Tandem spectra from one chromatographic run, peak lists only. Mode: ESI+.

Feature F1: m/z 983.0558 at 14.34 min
mz,intensity
147.0765,48
167.9393,32
247.9314,44
270.9129,26
276.0757,30
276.1152,33
278.3468,36
299.9319,24
321.9297,51
426.8938,28
451.9535,31
454.9326,85
528.4910,24
530.6794,37
566.9651,34
578.7195,34
618.8395,24
665.5602,34
667.5643,37
675.9796,23
677.9899,57
692.1679,29
700.6017,29
710.9860,24
790.0079,110
790.9743,26
791.0045,29
794.7002,28
798.8925,28
816.2517,38
882.7982,28
916.2781,24
921.3809,26
921.6269,29
922.0107,999
923.0167,222

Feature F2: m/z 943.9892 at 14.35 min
mz,intensity
375.3062,144
421.8225,144
433.9302,101
449.3056,130
463.4412,82
477.1307,139
594.1631,120
594.9028,67
641.0977,82
660.6339,159
678.5925,77
697.2059,82
706.5624,130
723.7377,120
741.3309,115
751.4990,67
765.7004,106
771.1726,144
786.7339,101
790.7148,77
799.7416,115
800.2957,96
817.7902,82
818.4176,115
826.7142,173
830.1795,110
853.2395,139
861.8956,72
922.8060,149
930.9360,77
939.2047,86
943.9879,999

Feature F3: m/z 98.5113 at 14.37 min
mz,intensity
86.0050,999
87.0023,999
90.9464,636

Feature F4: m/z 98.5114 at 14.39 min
mz,intensity
76.9896,508
88.0050,999
90.9449,526

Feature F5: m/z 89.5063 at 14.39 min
mz,intensity
76.9794,101
77.9974,650
82.9959,239
86.0050,72
86.9753,91
87.0042,999

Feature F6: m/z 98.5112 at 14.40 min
mz,intensity
74.9960,260
81.9987,320
87.0055,999
89.9390,220

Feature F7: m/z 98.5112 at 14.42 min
mz,intensity
87.0040,999
96.0102,441

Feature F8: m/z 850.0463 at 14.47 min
mz,intensity
135.0070,47
162.9579,55
236.9540,47
345.9001,39
366.9794,62
431.9560,49
451.9509,84
460.6608,58
471.9890,39
513.7819,37
516.8135,39
521.3275,51
542.6298,43
567.5974,37
608.5797,51
618.7642,58
627.1739,62
635.9592,45
637.8297,35
647.0260,41
655.7790,47
655.8755,49
662.7411,35
675.9791,107
696.3370,55
711.7723,41
772.5914,58
783.0361,39
807.8781,45
807.9261,74
807.9979,999
808.7908,56
809.0174,99
809.9802,37
813.3275,39
850.0555,356

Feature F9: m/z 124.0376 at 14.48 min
mz,intensity
83.0168,77
84.9367,81
99.9462,69
113.9632,465
124.0404,999

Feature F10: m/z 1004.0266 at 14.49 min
mz,intensity
83.0574,122
84.0804,104
347.0416,104
365.7534,104
391.2849,96
452.4595,109
452.7703,78
503.8061,78
522.8065,109
547.6807,135
572.5350,87
587.6223,52
736.8372,96
742.6854,65
752.7426,100
757.5327,104
782.5483,61
799.7437,82
813.0870,74
820.0408,82
820.9032,48
821.6526,91
903.8714,130
922.0317,87
922.8772,139
923.0164,74
923.9985,70
943.9109,52
943.9863,999
944.8197,65
945.0071,391
949.9967,52
960.5801,48
962.0624,52

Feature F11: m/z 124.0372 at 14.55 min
mz,intensity
84.9593,50
114.9350,53
114.9621,46
117.9417,50
124.0382,999

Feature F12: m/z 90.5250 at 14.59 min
mz,intensity
77.9970,263
82.9957,81
87.0020,999
88.0044,218

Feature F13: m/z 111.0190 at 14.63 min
mz,intensity
77.9972,250
82.9933,200
83.9974,235
87.0032,999
88.0054,599
88.0217,214
89.0095,150
92.0514,214
97.0106,264
97.9983,143
99.0105,243
106.0130,178

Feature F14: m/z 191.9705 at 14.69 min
mz,intensity
100.0452,115
102.9689,65
109.0255,101
118.9766,105
131.0016,87
131.9245,72
131.9447,94
131.9965,108
132.9584,877
133.9643,137
142.9504,487
144.9539,126
146.0175,87
148.9715,155
149.9410,69
150.9294,69
150.9570,58
151.9558,97
159.9517,54
162.9712,115
166.0331,133
173.9595,483
175.0159,97
177.9208,97
181.0340,65
191.9679,999

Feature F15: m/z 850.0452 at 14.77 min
mz,intensity
155.9850,66
228.9054,71
232.8862,84
350.9680,55
369.3579,71
370.9812,58
378.8916,60
444.8847,100
463.7018,55
471.9599,84
547.6882,66
558.3267,63
558.6992,60
562.0001,81
568.0801,63
583.9635,66
600.7366,66
603.9814,63
620.8384,63
636.6973,73
666.8204,55
675.9735,189
678.9479,73
692.8223,68
695.9901,60
700.6967,87
724.1971,63
759.2509,87
788.9095,63
789.4109,79
792.3971,63
808.0025,999
808.9889,126
809.0381,118
809.9901,66
850.0488,517

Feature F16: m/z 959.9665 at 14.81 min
mz,intensity
353.8911,94
360.9211,169
436.9348,104
441.7224,70
684.6079,94
689.8634,65
693.6995,184
713.9544,109
728.3602,104
761.8074,80
789.3527,189
800.6271,80
808.6324,139
830.5874,129
830.9047,114
840.2737,129
854.3306,94
910.4052,99
922.0006,343
922.9974,85
940.9715,293
957.9919,328
959.9586,999

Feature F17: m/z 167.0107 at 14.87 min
mz,intensity
84.9594,862
125.9853,999
131.0688,119
142.1194,87
142.9629,114
143.9947,502

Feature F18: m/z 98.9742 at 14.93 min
mz,intensity
88.0013,70
98.9749,999

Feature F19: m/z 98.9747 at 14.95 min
mz,intensity
98.9745,999

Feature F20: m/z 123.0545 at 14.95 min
mz,intensity
78.0352,202
78.9846,291
80.0479,407
99.9484,73
106.0691,46
116.9707,50
123.0543,999

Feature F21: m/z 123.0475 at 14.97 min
mz,intensity
78.0332,835
79.0392,358
80.0478,999
84.9579,343
96.9942,388
97.9918,328
99.9450,388
103.9832,507
119.9658,388
120.9263,507
120.9931,761
121.1044,283

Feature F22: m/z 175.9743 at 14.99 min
mz,intensity
85.9407,70
90.0149,73
90.9470,263
92.9042,99
98.9738,389
100.9429,300
111.9830,227
116.9280,78
116.9825,170
124.0427,83
128.9470,37
128.9886,162
130.0985,65
131.9508,47
132.9562,999
133.0059,68
133.9710,110
134.9996,123
135.9599,81
141.9689,63
142.9531,344
143.9515,136
147.0025,78
148.9860,83
149.9605,130
150.9686,415
155.9745,759
156.9017,47
156.9763,50
157.0043,57
157.9757,86
158.9375,89
167.9674,50
173.9819,323

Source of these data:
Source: Mus musculus
MS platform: maXis
Health: autism spectrum disorder model
Title: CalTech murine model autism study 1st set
